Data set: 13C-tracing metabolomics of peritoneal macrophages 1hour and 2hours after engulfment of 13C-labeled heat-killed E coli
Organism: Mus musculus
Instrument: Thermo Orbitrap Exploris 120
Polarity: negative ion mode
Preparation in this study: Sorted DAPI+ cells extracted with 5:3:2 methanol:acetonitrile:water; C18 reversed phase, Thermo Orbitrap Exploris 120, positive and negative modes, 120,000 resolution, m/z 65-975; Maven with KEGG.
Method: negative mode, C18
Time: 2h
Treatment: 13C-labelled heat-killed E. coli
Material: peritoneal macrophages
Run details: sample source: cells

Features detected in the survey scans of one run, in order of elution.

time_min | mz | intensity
3.74 | 161.914 | 1.2e5
3.74 | 197.901 | 1.1e5
3.74 | 234.976 | 7.4e4
3.74 | 162.842 | 7.4e4
3.74 | 116.926 | 5.6e4
3.74 | 209.004 | 5.6e4
3.74 | 142.975 | 5.6e4
3.75 | 238.912 | 5.5e5
3.75 | 290.903 | 2.5e5
3.75 | 132.953 | 2.0e5
3.75 | 520.950 | 1.5e5
3.75 | 514.962 | 1.2e5
3.75 | 343.995 | 9.3e4
3.75 | 356.858 | 7.9e4
3.75 | 470.756 | 7.7e4
3.75 | 328.757 | 5.6e4
3.75 | 89.024 | 5.3e5
3.75 | 214.922 | 2.3e5
3.75 | 171.103 | 1.6e5
3.75 | 272.794 | 9.3e4
3.75 | 216.919 | 8.6e4
3.75 | 185.118 | 7.8e4
3.75 | 243.160 | 5.4e4
3.76 | 238.892 | 5.4e5
3.76 | 119.924 | 4.5e5
3.76 | 123.902 | 3.2e5
3.76 | 404.208 | 1.8e5
3.76 | 524.779 | 1.4e5
3.76 | 242.176 | 1.2e5
3.76 | 125.900 | 1.2e5
3.76 | 322.877 | 1.1e5
3.76 | 243.069 | 1.1e5
3.76 | 120.923 | 1.0e5
3.76 | 292.818 | 8.5e4
3.76 | 245.152 | 8.1e4
3.76 | 523.782 | 8.0e4
3.76 | 236.856 | 8.0e4
3.76 | 294.815 | 7.8e4
3.76 | 293.176 | 7.3e4
3.76 | 100.968 | 3.6e5
3.76 | 538.751 | 3.2e5
3.76 | 280.866 | 3.1e5
3.76 | 382.843 | 2.9e5
3.76 | 558.758 | 2.7e5
3.76 | 540.748 | 2.1e5
3.76 | 420.972 | 2.1e5
3.76 | 103.004 | 1.7e5
3.76 | 478.786 | 1.5e5
3.76 | 470.255 | 1.3e5
3.76 | 260.874 | 1.2e5
3.76 | 234.859 | 1.2e5
3.76 | 154.919 | 1.2e5
3.76 | 262.909 | 1.1e5
3.76 | 235.820 | 1.1e5
3.76 | 504.771 | 9.5e4
3.76 | 457.247 | 8.6e4
3.76 | 123.969 | 8.6e4
3.76 | 596.723 | 8.1e4
3.76 | 124.966 | 6.4e4
3.76 | 598.719 | 5.6e4
3.77 | 234.820 | 5.1e5
3.77 | 454.787 | 2.7e5
3.77 | 500.779 | 2.0e5
3.77 | 420.806 | 1.8e5
3.77 | 236.817 | 1.7e5
3.77 | 116.934 | 1.7e5
3.77 | 440.813 | 1.5e5
3.77 | 174.954 | 1.1e5
3.77 | 616.729 | 1.1e5
3.77 | 580.752 | 8.8e4
3.77 | 614.733 | 8.5e4
3.77 | 458.779 | 7.9e4
3.77 | 540.367 | 7.8e4
3.77 | 213.150 | 7.3e4
3.77 | 536.756 | 7.0e4
3.77 | 462.816 | 6.8e4
3.77 | 594.727 | 6.3e4
3.77 | 216.909 | 6.2e4
3.77 | 511.182 | 6.1e4
3.77 | 68.014 | 5.5e4
3.77 | 156.997 | 1.7e5
3.77 | 280.785 | 1.2e5
3.77 | 181.940 | 1.1e5
3.77 | 196.885 | 9.9e4
3.77 | 99.971 | 9.7e4
3.77 | 481.247 | 8.5e4
3.77 | 158.925 | 8.1e4
3.77 | 182.937 | 7.3e4
3.77 | 460.820 | 6.8e4
3.77 | 143.108 | 6.8e4
3.77 | 582.749 | 5.8e4
3.77 | 282.787 | 5.4e4
3.77 | 96.976 | 2.9e5
3.77 | 390.829 | 1.9e5
3.77 | 354.862 | 1.8e5
3.77 | 552.771 | 1.7e5
3.77 | 498.783 | 1.0e5
3.77 | 520.787 | 9.5e4
3.77 | 174.861 | 9.2e4
3.77 | 277.785 | 9.0e4
3.77 | 182.862 | 7.5e4
3.77 | 576.760 | 6.9e4
3.77 | 164.889 | 6.9e4
3.77 | 578.757 | 6.4e4
3.77 | 100.969 | 6.1e4
3.78 | 318.885 | 5.4e5
3.78 | 416.814 | 4.7e5
3.78 | 436.821 | 4.1e5
3.78 | 392.824 | 4.1e5
3.78 | 157.123 | 4.0e5
3.78 | 356.848 | 3.9e5
3.78 | 114.936 | 3.6e5
3.78 | 378.852 | 3.6e5
3.78 | 376.856 | 2.7e5
3.78 | 240.077 | 2.3e5
3.78 | 158.993 | 1.9e5
3.78 | 199.897 | 1.6e5
3.78 | 239.911 | 1.5e5
3.78 | 532.764 | 1.4e5
3.78 | 180.860 | 1.3e5
3.78 | 575.104 | 1.3e5
3.78 | 298.878 | 1.3e5
3.78 | 550.775 | 1.2e5
3.78 | 352.866 | 1.2e5
3.78 | 472.798 | 1.2e5
3.78 | 518.791 | 1.0e5
3.78 | 319.884 | 1.0e5
3.78 | 516.794 | 9.8e4
3.78 | 321.880 | 9.6e4
3.78 | 458.825 | 9.3e4
3.78 | 212.926 | 9.0e4
3.78 | 496.787 | 8.4e4
3.78 | 318.858 | 7.6e4
3.78 | 144.977 | 7.3e4
3.78 | 274.786 | 6.5e4
3.78 | 530.769 | 6.5e4
3.78 | 161.890 | 5.3e4
3.78 | 290.903 | 4.4e5
3.78 | 258.918 | 4.4e5
3.78 | 320.881 | 4.3e5
3.78 | 315.254 | 4.2e5
3.78 | 292.900 | 3.3e5
3.78 | 354.852 | 2.9e5
3.78 | 240.908 | 2.7e5
3.78 | 256.922 | 2.3e5
3.78 | 274.880 | 1.9e5
3.78 | 316.890 | 1.9e5
3.78 | 179.944 | 1.6e5
3.78 | 136.899 | 1.4e5
3.78 | 260.914 | 1.3e5
3.78 | 294.896 | 1.3e5
3.78 | 300.874 | 1.3e5
3.78 | 572.104 | 8.5e4
3.78 | 291.903 | 7.2e4
3.78 | 387.912 | 6.8e4
3.78 | 234.920 | 6.7e4
3.78 | 274.888 | 6.3e4
3.78 | 374.860 | 6.0e4
3.78 | 204.904 | 5.6e4
3.78 | 259.918 | 5.6e4
3.78 | 272.893 | 5.6e4
3.79 | 195.811 | 5.4e5
3.79 | 96.970 | 5.1e5
3.79 | 176.949 | 5.1e5
3.79 | 199.805 | 3.6e5
3.79 | 171.139 | 2.9e5
3.79 | 237.916 | 1.3e5
3.79 | 312.856 | 1.0e5
3.79 | 177.860 | 9.5e4
3.79 | 309.856 | 7.5e4
3.79 | 179.860 | 7.2e4
3.79 | 242.903 | 7.1e4
3.79 | 201.802 | 7.1e4
3.79 | 136.895 | 6.2e4
3.79 | 271.228 | 6.2e4
3.79 | 154.947 | 6.0e4
3.79 | 470.802 | 5.6e4
3.79 | 338.795 | 5.3e5
3.79 | 334.798 | 4.1e5
3.79 | 339.796 | 3.7e5
3.79 | 88.988 | 2.6e5
3.79 | 160.893 | 2.5e5
3.79 | 158.893 | 1.6e5
3.79 | 254.927 | 1.1e5
3.79 | 228.991 | 1.0e5
3.79 | 310.855 | 8.1e4
3.79 | 569.105 | 6.3e4
3.79 | 208.984 | 6.3e4
3.80 | 337.797 | 5.0e5
3.80 | 269.212 | 1.0e5
3.80 | 185.155 | 9.5e4
3.80 | 257.819 | 8.4e4
3.80 | 306.857 | 7.0e4
3.80 | 329.288 | 6.3e4
3.80 | 171.911 | 5.5e4
3.80 | 134.891 | 1.7e5
3.80 | 143.916 | 1.0e5
3.80 | 217.003 | 8.6e4
3.80 | 152.887 | 7.4e4
3.80 | 343.886 | 6.1e4
